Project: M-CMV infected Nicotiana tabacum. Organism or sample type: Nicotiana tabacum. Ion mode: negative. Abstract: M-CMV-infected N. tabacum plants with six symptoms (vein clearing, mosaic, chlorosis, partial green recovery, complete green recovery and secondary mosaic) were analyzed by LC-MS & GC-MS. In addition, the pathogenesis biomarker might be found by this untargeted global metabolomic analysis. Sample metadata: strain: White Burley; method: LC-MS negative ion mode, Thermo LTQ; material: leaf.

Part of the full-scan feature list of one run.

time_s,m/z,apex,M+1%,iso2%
190,752.1,5.4e3,-,-
190,754.1,5.0e3,44,-
190,511.0,3.7e3,23,-
190,305.1,3.6e3,-,-
190,507.0,3.6e3,-,-
190,287.8,3.0e3,-,-
190,280.1,2.9e3,-,-
190,998.8,2.4e3,-,-
190,521.2,2.2e3,-,-
190,673.3,2.1e3,43,-
190,756.2,1.8e3,55,-
190,307.1,1.8e3,-,-
190,750.0,1.4e3,-,-
190,996.8,1.4e3,-,-
190,316.1,1.3e3,-,-
190,771.7,1.3e3,44,-
190,525.1,1.1e3,-,-
190,302.1,1.0e3,-,-
190,422.2,1.0e3,-,-
190,760.5,1.0e3,-,-
190,371.3,9.3e2,-,-
190,232.1,9.2e2,-,-
190,769.3,9.2e2,-,-
191,716.3,5.8e3,48,-
191,303.6,3.2e3,-,-
191,779.9,3.1e3,40,-
191,289.9,2.0e3,-,-
191,776.2,1.4e3,68,-
191,770.2,1.2e3,-,-
191,503.2,1.1e3,-,-
191,768.2,1.1e3,-,-
191,773.9,1.0e3,-,-
191,751.4,1.0e3,-,-
191,582.2,8.5e2,-,-
191,540.6,8.5e2,-,-
191,411.3,2.6e3,33,-
191,656.1,1.6e3,-,-
191,543.2,1.4e3,-,-
191,709.4,1.1e3,-,-
191,372.4,8.3e2,-,-
192,228.2,2.8e3,-,-
192,839.4,2.3e3,41,-
192,723.3,2.2e3,31,-
192,725.4,1.6e3,61,-
192,670.3,8.9e2,-,-
192,442.4,1.8e3,-,-
192,443.4,9.8e2,-,-
193,321.1,1.3e3,-,-
193,616.3,8.3e2,-,-
193,398.9,2.1e3,39,-
193,405.1,1.5e3,39,-
193,313.1,1.2e3,-,-
193,686.3,8.6e2,69,-
193,801.1,8.4e2,-,-
193,640.4,7.7e2,-,-
193,407.1,7.5e2,-,-
194,444.3,2.3e3,-,-
194,335.2,1.9e3,-,-
194,467.2,1.6e3,-,-
194,684.4,1.4e3,-,-
194,555.4,7.6e2,-,-
194,395.2,7.6e2,-,-
194,275.1,7.5e2,-,-
194,557.2,1.1e3,-,-
194,573.3,8.2e2,-,-
195,598.2,2.9e3,40,-
195,693.3,2.5e3,44,21
195,348.9,1.9e3,-,-
195,720.4,1.8e3,35,-
195,571.1,1.5e3,48,-
195,182.1,1.1e3,-,-
195,679.0,9.8e2,-,-
195,206.2,8.6e2,-,-
195,413.2,5.2e3,27,-
195,365.2,3.7e3,-,-
195,96.2,1.3e3,-,-
195,575.3,7.9e2,-,-
196,596.3,1.2e3,-,-
196,585.0,9.9e2,-,-
196,579.2,9.3e2,-,-
196,731.1,4.4e3,-,-
196,596.7,2.6e3,-,-
196,607.0,7.7e2,-,-
197,381.2,4.8e3,27,-
197,347.3,1.9e3,33,-
197,482.2,9.5e2,-,-
197,558.2,8.0e2,-,-
197,759.9,1.7e3,-,-
197,312.3,9.8e2,-,-
197,503.1,7.8e2,-,-
198,907.2,1.5e3,-,-
198,174.0,9.6e2,-,-
198,220.2,7.9e2,-,-
198,472.4,7.8e2,-,-
198,442.1,7.5e2,-,-
198,367.3,2.3e3,-,-
198,363.2,1.6e3,-,-
198,475.3,1.1e3,-,-
198,451.3,9.9e2,-,-
198,326.3,9.4e2,-,-
